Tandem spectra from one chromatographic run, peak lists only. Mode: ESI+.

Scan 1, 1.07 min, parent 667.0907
622.0275(1000)
540.0128(177)
475.9959(140)
413.2623(126)
623.1018(111)
622.0934(109)
621.6488(108)
622.1495(108)
501.1710(96)
277.2163(94)
401.8404(94)
323.0368(92)
623.0239(91)
377.3481(87)
482.2616(87)
659.2286(87)
279.1193(85)
346.9477(85)
386.2076(85)
459.8243(85)
530.8671(85)
276.0822(81)
499.9479(79)
223.1104(77)
416.9508(77)
619.0099(77)
474.7953(76)
626.4607(74)

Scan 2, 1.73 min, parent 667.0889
622.0309(1000)
623.0389(261)
502.0085(146)
581.9750(137)
622.1246(126)
622.5865(121)
554.1274(112)
420.0948(110)
532.2012(105)
361.0664(101)
423.1766(101)
514.7642(101)
464.0074(98)
467.8262(98)
463.0230(94)
357.2840(92)
411.9211(92)
442.8695(92)
372.1381(89)
446.8946(89)
445.8236(87)
413.2657(85)
541.0056(85)
542.8334(82)
562.9738(82)
413.2940(78)
499.9395(76)
624.0208(73)

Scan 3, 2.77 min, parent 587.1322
136.0615(1000)
216.0901(405)
413.2565(203)
216.0527(180)
492.0692(177)
425.0714(173)
305.0544(169)
305.0632(167)
497.2489(162)
137.0604(154)
119.0362(149)
518.2556(147)
386.8756(145)
175.0014(143)
445.0090(141)
510.0836(141)
223.0479(136)
500.2010(136)
200.9907(134)
412.0311(134)
414.2597(130)
256.1297(128)
495.2163(128)
152.0619(123)
162.0594(123)
362.1659(121)
370.2150(121)
457.1000(119)

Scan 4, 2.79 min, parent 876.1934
152.0559(1000)
305.0530(482)
161.0628(401)
81.0359(354)
207.0758(264)
136.0614(242)
425.0629(226)
91.8886(171)
403.0982(166)
273.1040(161)
204.0826(159)
232.1158(154)
259.0488(154)
252.1778(150)
153.0636(145)
84.9752(140)
135.0358(140)
386.1484(140)
523.1678(140)
726.1545(138)
277.0537(135)
306.0554(135)
367.0339(133)
113.0535(131)
198.0843(131)
483.0577(131)
553.0645(131)
127.0705(128)

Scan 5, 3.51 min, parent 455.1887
239.0876(1000)
240.0924(259)
206.1381(152)
143.0953(147)
155.1031(147)
246.1439(147)
186.1227(131)
363.2674(131)
185.0179(125)
159.0945(124)
331.0023(124)
264.0317(122)
187.1030(120)
408.3373(120)
190.1032(118)
410.2073(118)
308.9767(116)
100.1099(112)
121.0858(112)
127.1400(108)
167.0290(108)
306.2607(108)
195.0853(106)
235.0415(104)
227.1169(102)
245.0287(102)
338.9005(102)
347.0436(102)

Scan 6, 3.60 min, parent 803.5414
413.2672(1000)
414.2668(200)
457.2783(177)
316.1671(170)
269.1338(166)
615.1674(147)
301.1399(142)
644.0031(142)
403.9347(140)
357.1255(138)
759.9049(128)
287.1330(126)
463.0264(126)
136.1363(121)
684.7549(121)
525.7081(119)
226.1161(117)
372.0835(117)
129.1021(114)
253.1320(114)
357.1668(114)
410.7873(114)
446.2383(112)
523.1725(112)
228.1654(110)
470.9907(110)
318.8734(107)
381.2229(107)

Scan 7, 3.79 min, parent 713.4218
216.1241(1000)
713.4175(413)
298.2020(246)
285.1803(189)
413.2613(152)
499.2990(143)
159.0676(141)
297.9583(141)
530.2668(136)
299.2106(121)
320.0459(117)
245.1470(116)
412.2674(116)
412.6913(116)
129.0976(114)
332.1752(114)
218.1321(112)
227.0288(112)
318.9231(110)
204.0912(108)
449.8275(108)
525.1341(108)
449.8950(105)
454.8671(105)
655.2021(103)
206.0954(101)
301.3132(101)
387.2431(101)

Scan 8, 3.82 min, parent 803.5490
413.2693(1000)
414.2682(286)
301.1418(226)
644.0101(199)
800.9009(188)
413.0104(171)
415.2668(162)
594.1642(156)
695.3817(147)
376.9270(141)
110.0743(139)
495.1986(135)
244.9261(132)
399.0286(130)
463.2233(130)
414.1262(128)
261.1488(124)
525.5762(124)
611.3427(124)
650.9857(120)
202.0884(117)
245.1813(117)
674.7939(113)
356.0633(111)
416.6827(109)
747.0605(107)
193.0224(103)
597.8719(103)

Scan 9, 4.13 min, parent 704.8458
644.0139(1000)
645.0845(196)
645.0131(182)
307.0505(173)
234.1370(158)
319.1286(149)
86.0966(144)
270.1715(144)
383.2318(144)
343.1584(142)
414.2636(142)
436.8313(140)
658.3036(140)
327.2550(137)
525.7167(137)
387.1174(130)
387.0001(128)
532.1949(128)
596.1468(128)
205.1089(125)
413.2616(125)
295.0791(123)
144.1195(121)
312.0940(121)
429.1872(121)
644.1759(118)
645.8318(118)
346.2401(116)

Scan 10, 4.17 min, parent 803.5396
413.2626(1000)
414.2705(468)
301.1388(176)
622.0244(135)
325.1440(133)
357.2079(125)
153.0230(121)
241.8464(119)
179.1302(117)
362.8997(115)
413.3266(114)
555.1183(114)
459.1587(112)
167.0777(108)
326.1915(106)
206.0238(104)
245.1094(104)
378.0582(104)
500.2715(104)
414.3199(102)
222.1134(98)
390.1272(96)
653.0001(96)
271.1364(94)
390.9443(94)
294.1307(90)
299.2289(90)
199.1375(88)

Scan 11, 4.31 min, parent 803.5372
413.2658(1000)
414.2697(484)
415.9606(170)
187.0623(152)
224.0494(152)
184.1078(147)
532.1865(145)
567.1451(140)
151.0085(131)
469.9646(129)
276.1084(127)
325.2268(127)
415.1826(127)
431.2729(124)
255.1285(122)
365.1301(122)
365.1035(120)
444.0784(120)
483.2045(120)
529.0498(118)
413.7176(115)
545.1738(115)
663.1433(115)
298.1744(113)
643.0622(113)
433.0138(111)
301.1328(109)
661.1177(109)

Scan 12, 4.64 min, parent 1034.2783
413.2626(1000)
414.2762(381)
943.9728(273)
850.3826(148)
116.0684(141)
773.9590(139)
167.0804(132)
552.9523(132)
115.0372(130)
659.0032(130)
1031.0134(130)
560.1414(126)
223.1101(123)
526.5060(123)
455.2019(121)
455.3801(119)
643.0015(119)
782.9272(119)
624.9880(117)
646.0193(117)
663.3223(117)
386.1792(115)
902.3090(115)
265.1084(112)
603.1667(112)
644.3279(112)
837.9018(112)
845.3757(112)

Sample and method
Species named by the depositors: Homo sapiens
Acquired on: maXis
Preparation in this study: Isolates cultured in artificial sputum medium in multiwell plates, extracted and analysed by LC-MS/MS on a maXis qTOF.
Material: culture
Medium: artificial sputum medium
Study: CF Strains ASM Media
Keywords: Cystic Fibrosis, isolates, pathogen
